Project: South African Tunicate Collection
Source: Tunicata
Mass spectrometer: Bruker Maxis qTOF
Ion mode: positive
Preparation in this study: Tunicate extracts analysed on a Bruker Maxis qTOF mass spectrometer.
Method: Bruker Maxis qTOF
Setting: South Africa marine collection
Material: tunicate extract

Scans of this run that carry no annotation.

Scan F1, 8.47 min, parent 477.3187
183.1372 [28],
184.0752 [7],
184.1409 [10],
223.2086 [6],
239.2011 [100],
240.2038 [33],
245.1882 [7],
253.2142 [18],
257.1865 [6],
477.3141 [27]

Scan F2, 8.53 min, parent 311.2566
181.0410 [3],
209.1159 [10],
237.1124 [14],
255.1213 [8],
273.2586 [3],
277.2791 [3],
293.2428 [3],
309.2424 [2],
309.2725 [3],
311.2561 [100]

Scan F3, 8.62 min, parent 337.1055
105.0703 [6],
152.1019 [6],
197.1282 [7],
205.0868 [7],
293.1730 [7],
319.2650 [6],
320.2905 [8],
335.1606 [7],
335.2559 [6],
337.1050 [100]

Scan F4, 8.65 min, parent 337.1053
120.0864 [7],
132.0795 [6],
293.1735 [9],
317.2516 [7],
317.2826 [15],
321.2441 [7],
321.2787 [7],
335.1687 [9],
335.2543 [6],
337.1044 [100]

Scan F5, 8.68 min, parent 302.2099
135.1171 [8],
145.0995 [14],
190.0913 [9],
215.7485 [8],
257.1848 [10],
259.2056 [9],
260.2106 [10],
293.7269 [9],
300.1825 [13],
302.2094 [100]

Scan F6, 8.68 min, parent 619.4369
193.0891 [7],
311.2561 [32],
312.2594 [10],
331.2282 [7],
333.1605 [15],
337.1054 [18],
345.2350 [12],
439.3134 [7],
581.3992 [7],
619.4389 [100]

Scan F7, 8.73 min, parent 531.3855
179.0978 [10],
223.0926 [12],
293.2393 [18],
311.2558 [89],
312.2581 [10],
391.9081 [9],
409.9381 [9],
410.7760 [13],
529.3589 [9],
531.3865 [100]

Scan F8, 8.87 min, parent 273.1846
142.0220 [8],
146.1134 [8],
162.1049 [9],
187.1497 [8],
189.0895 [13],
197.1282 [10],
202.0983 [20],
215.1752 [8],
271.1946 [39],
273.1841 [100]

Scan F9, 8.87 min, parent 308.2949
109.1019 [18],
111.0424 [15],
123.1105 [9],
167.1410 [11],
209.1156 [18],
255.1242 [19],
289.2733 [10],
290.2776 [11],
293.1736 [13],
308.2953 [100]

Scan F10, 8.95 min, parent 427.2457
95.0844 [7],
105.0669 [7],
114.9513 [7],
121.1043 [8],
167.1075 [7],
177.1285 [7],
184.0718 [7],
301.1351 [6],
424.3474 [8],
427.2461 [100]

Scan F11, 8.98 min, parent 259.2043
122.0802 [9],
135.0793 [12],
137.1015 [8],
169.1023 [8],
177.1268 [10],
189.0646 [8],
257.1528 [9],
257.1860 [9],
257.2654 [14],
259.2057 [100]

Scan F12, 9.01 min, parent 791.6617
168.0771 [23],
184.0748 [100],
359.2321 [7],
443.1692 [7],
481.2976 [10],
559.3331 [7],
713.6668 [7],
788.4813 [8],
789.5746 [8],
791.6635 [39]

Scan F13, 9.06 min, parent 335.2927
177.1584 [23],
224.1289 [20],
287.2291 [18],
287.9340 [15],
319.2968 [16],
321.3154 [27],
328.8471 [15],
333.1669 [100],
333.2786 [59],
335.2927 [30]

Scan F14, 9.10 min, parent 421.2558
98.9822 [11],
100.1172 [8],
149.9609 [8],
153.0551 [13],
163.0195 [8],
197.1926 [8],
276.1745 [9],
419.2592 [10],
419.3676 [11],
421.2553 [100]

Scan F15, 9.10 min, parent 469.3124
65.0691 [6],
141.0544 [6],
221.1542 [6],
237.2207 [52],
259.2011 [10],
283.2759 [6],
350.7641 [9],
363.2619 [6],
431.2475 [7],
469.3154 [100]

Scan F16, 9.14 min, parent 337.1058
292.2190 [3],
293.1723 [6],
319.3010 [3],
321.2781 [3],
335.1226 [5],
335.1817 [6],
335.2141 [5],
335.2596 [5],
335.2981 [13],
337.1067 [100]

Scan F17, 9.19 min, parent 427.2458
127.1558 [7],
187.1442 [7],
189.0164 [6],
197.2278 [20],
198.2332 [18],
231.2122 [6],
379.3290 [9],
391.3407 [7],
425.2852 [100],
427.2483 [56]

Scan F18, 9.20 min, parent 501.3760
208.1411 [10],
223.2039 [16],
237.2232 [12],
249.2245 [11],
251.2397 [65],
252.2414 [13],
263.2414 [10],
274.2245 [10],
490.7849 [8],
501.3770 [100]

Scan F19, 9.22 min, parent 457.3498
121.1173 [7],
123.1173 [10],
139.1522 [13],
181.2011 [7],
209.1497 [7],
209.1856 [9],
233.0878 [7],
251.2387 [24],
441.3079 [10],
457.3510 [100]

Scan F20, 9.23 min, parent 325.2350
235.2486 [14],
242.7286 [14],
263.2865 [14],
281.7246 [14],
283.2170 [15],
285.2210 [29],
285.2716 [33],
305.2845 [37],
323.1576 [21],
325.2363 [100]

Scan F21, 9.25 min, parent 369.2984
122.0554 [6],
214.1301 [8],
263.1927 [6],
354.3911 [5],
367.2217 [7],
369.2973 [100]

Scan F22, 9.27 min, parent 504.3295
125.0969 [3],
139.1075 [3],
180.9039 [2],
233.2259 [3],
251.2371 [100],
252.2401 [26],
253.2375 [3],
273.2240 [3],
395.2690 [3],
504.3279 [10]

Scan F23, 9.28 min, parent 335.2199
151.0757 [4],
168.0267 [8],
293.1673 [5],
317.2787 [4],
319.2925 [5],
333.1671 [20],
333.2356 [8],
333.2738 [4],
333.3292 [4],
335.2195 [100]

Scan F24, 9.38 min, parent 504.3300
171.1162 [12],
181.1476 [9],
184.0734 [11],
208.1342 [17],
251.2364 [21],
252.2418 [27],
254.1571 [12],
502.3048 [16],
502.3637 [10],
504.3292 [100]

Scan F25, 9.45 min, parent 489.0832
149.0230 [100],
172.9555 [6],
205.0858 [7],
209.1652 [7],
245.0764 [19],
299.1220 [9],
417.0282 [11],
418.0206 [9],
419.0232 [8],
489.0810 [28]

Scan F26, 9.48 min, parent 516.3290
172.0956 [6],
184.0738 [7],
202.1241 [9],
203.1855 [6],
213.0796 [8],
251.2401 [12],
285.2267 [8],
483.6770 [6],
514.2552 [7],
516.3290 [100]

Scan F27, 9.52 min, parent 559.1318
121.0997 [13],
131.0871 [7],
184.0700 [7],
226.0440 [12],
301.0557 [9],
301.1384 [12],
357.0653 [9],
373.1020 [10],
458.8459 [9],
559.1292 [100]

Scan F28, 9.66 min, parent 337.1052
147.1151 [5],
227.2283 [3],
255.2043 [4],
318.7197 [4],
319.2900 [5],
320.3023 [3],
335.1834 [7],
335.2563 [3],
335.2993 [3],
337.1051 [100]

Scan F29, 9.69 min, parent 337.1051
135.1163 [8],
260.2267 [6],
263.2382 [6],
279.2679 [5],
292.8921 [5],
293.1750 [7],
316.2576 [6],
335.1225 [6],
335.2543 [8],
337.1052 [100]

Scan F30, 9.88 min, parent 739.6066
184.0741 [20],
185.0759 [5],
253.0687 [5],
381.2975 [100],
382.3007 [30],
385.2317 [14],
430.3020 [4],
494.2409 [4],
736.9114 [4],
737.4501 [4]

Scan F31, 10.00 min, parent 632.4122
149.1315 [28],
215.0743 [29],
251.0921 [60],
269.1075 [25],
337.1052 [24],
515.3392 [27],
516.3291 [27],
629.4109 [29],
630.4077 [32],
632.4168 [100]

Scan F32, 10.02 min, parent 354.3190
99.0612 [15],
223.9869 [9],
295.2792 [15],
313.2924 [38],
314.2930 [17],
315.2982 [9],
331.3020 [100],
332.3040 [17],
349.3140 [9],
354.3180 [38]

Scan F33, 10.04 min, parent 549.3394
161.0586 [22],
167.0695 [9],
183.0684 [8],
185.0803 [14],
207.0651 [16],
225.0779 [14],
377.1921 [7],
489.3156 [9],
546.3760 [7],
549.3397 [100]

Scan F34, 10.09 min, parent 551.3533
167.0720 [13],
184.0737 [13],
207.0693 [11],
377.1877 [10],
378.2120 [13],
439.2196 [14],
492.3242 [9],
549.3400 [100],
549.4933 [9],
551.3513 [41]

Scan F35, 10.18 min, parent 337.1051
109.1038 [3],
123.1118 [4],
133.0964 [3],
149.0950 [4],
249.1472 [5],
319.3075 [9],
320.2964 [5],
335.1262 [4],
335.1795 [4],
337.1042 [100]

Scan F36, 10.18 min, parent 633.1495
223.0614 [9],
225.0658 [8],
266.1442 [10],
285.0043 [8],
287.0048 [8],
293.1708 [15],
371.1025 [12],
372.0978 [9],
373.0986 [17],
633.1476 [100]

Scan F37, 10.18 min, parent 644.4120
246.1560 [9],
256.1335 [11],
280.1613 [21],
320.1495 [20],
335.1868 [9],
391.2939 [9],
472.2645 [15],
586.4014 [14],
642.4242 [12],
644.4139 [100]

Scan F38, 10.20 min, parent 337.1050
122.0802 [5],
150.0924 [5],
195.1757 [5],
223.0956 [5],
299.2402 [7],
317.2980 [7],
320.3032 [5],
335.2156 [8],
335.2991 [14],
337.1054 [100]

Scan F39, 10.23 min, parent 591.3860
171.0331 [8],
194.1573 [9],
271.2260 [8],
290.2809 [8],
310.3163 [10],
479.2631 [14],
547.0407 [9],
589.4221 [17],
589.4811 [13],
591.3890 [100]

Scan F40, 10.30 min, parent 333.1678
120.9466 [8],
149.0618 [5],
179.1082 [7],
241.2755 [9],
325.0709 [8],
331.1507 [11],
331.3024 [9],
333.1681 [100]

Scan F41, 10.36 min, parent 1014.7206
248.8398 [7],
432.2805 [5],
477.3152 [13],
505.3362 [5],
558.3752 [6],
560.3893 [100],
561.3940 [34],
562.4020 [9],
563.3636 [13],
564.3497 [7]

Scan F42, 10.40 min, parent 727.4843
184.0723 [18],
333.1647 [13],
335.1765 [7],
337.1056 [100],
338.1100 [18],
413.2671 [11],
414.2710 [6],
544.4785 [8],
706.5224 [8],
727.4885 [12]

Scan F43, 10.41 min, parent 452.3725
109.1008 [4],
136.1131 [7],
164.1081 [4],
171.0653 [7],
182.1171 [8],
192.1048 [4],
210.1138 [18],
228.1221 [8],
413.2666 [100],
414.2711 [18]

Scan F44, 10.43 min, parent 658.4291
228.1376 [14],
246.1491 [19],
274.1455 [16],
292.1520 [15],
426.2609 [10],
486.2787 [11],
538.3809 [10],
598.4135 [11],
599.4184 [11],
658.4274 [100]

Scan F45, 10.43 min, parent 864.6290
184.0703 [15],
393.2952 [11],
413.2668 [16],
472.3413 [19],
474.3556 [100],
475.3602 [30],
476.3681 [17],
477.3179 [69],
478.3246 [26],
495.3015 [14]

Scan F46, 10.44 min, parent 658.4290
228.1379 [9],
246.1483 [15],
274.1446 [12],
292.1539 [11],
374.1620 [7],
426.2585 [8],
486.2834 [15],
598.4020 [12],
599.4128 [6],
658.4283 [100]

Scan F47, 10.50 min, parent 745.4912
184.0728 [100],
185.0800 [14],
300.1536 [7],
318.1722 [10],
336.1795 [7],
380.2397 [8],
625.4429 [7],
742.5703 [7],
743.5671 [24],
745.4964 [26]

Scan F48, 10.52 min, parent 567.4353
159.1149 [24],
174.1285 [25],
176.1167 [23],
202.1252 [32],
220.1349 [33],
248.1279 [100],
266.1393 [79],
378.2648 [36],
379.2636 [35],
550.4149 [28]

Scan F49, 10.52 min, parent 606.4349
217.1283 [28],
220.1379 [17],
235.1298 [14],
258.1530 [28],
276.1645 [16],
277.1627 [20],
336.1738 [23],
603.4673 [17],
603.5306 [16],
606.4324 [100]

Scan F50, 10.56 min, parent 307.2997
107.0847 [10],
135.1179 [7],
153.1259 [5],
181.1632 [5],
195.1704 [5],
209.1974 [6],
213.2381 [10],
305.1510 [9],
305.3033 [12],
307.3000 [100]

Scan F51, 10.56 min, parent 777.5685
168.0787 [7],
184.0740 [90],
185.0741 [6],
311.2575 [8],
486.3501 [11],
766.9434 [6],
773.6169 [7],
774.5130 [6],
774.6383 [10],
777.5692 [100]

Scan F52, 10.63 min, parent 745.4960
184.0739 [91],
277.1612 [12],
379.2217 [17],
380.2279 [22],
413.2629 [22],
551.3676 [16],
563.5450 [25],
685.4691 [29],
743.5745 [20],
745.4962 [100]

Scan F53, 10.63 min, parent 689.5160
184.0738 [13],
334.1814 [7],
351.2327 [9],
413.2631 [10],
551.4950 [8],
580.3433 [9],
661.4864 [9],
668.5020 [9],
686.4404 [14],
689.5168 [100]

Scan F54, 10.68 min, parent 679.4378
221.0828 [21],
237.0759 [15],
239.0894 [16],
279.0873 [9],
338.3433 [10],
339.3423 [10],
617.3940 [8],
677.4244 [82],
677.4945 [100],
679.4366 [39]

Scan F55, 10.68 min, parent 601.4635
119.0840 [8],
201.1614 [6],
239.1173 [5],
322.1538 [9],
412.2611 [6],
442.3348 [6],
554.8838 [6],
598.4379 [7],
599.5396 [7],
601.4656 [100]

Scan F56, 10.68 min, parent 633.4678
133.1017 [13],
169.0855 [9],
235.1574 [7],
245.1518 [6],
246.1025 [6],
247.1457 [8],
426.2813 [7],
630.4736 [12],
631.4387 [9],
633.4704 [100]

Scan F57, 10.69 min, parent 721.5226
184.0730 [47],
274.2479 [13],
495.2712 [13],
546.4903 [13],
577.5617 [11],
685.4388 [12],
718.5267 [13],
719.4786 [16],
719.6071 [20],
721.5186 [100]

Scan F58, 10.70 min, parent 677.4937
211.0990 [10],
221.0795 [13],
233.0817 [20],
239.0959 [18],
477.3258 [12],
505.2837 [11],
663.4589 [11],
674.4698 [11],
675.4529 [14],
677.4971 [100]

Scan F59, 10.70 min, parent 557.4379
270.9416 [6],
293.2675 [6],
387.3001 [6],
399.3045 [7],
554.4295 [9],
554.5657 [8],
554.8798 [6],
555.3812 [12],
555.8416 [7],
557.4378 [100]

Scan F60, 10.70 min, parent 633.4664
172.1171 [7],
177.1208 [7],
181.0945 [7],
222.0189 [10],
269.1494 [7],
311.2661 [8],
361.2788 [7],
631.4459 [12],
631.4950 [12],
633.4666 [100]
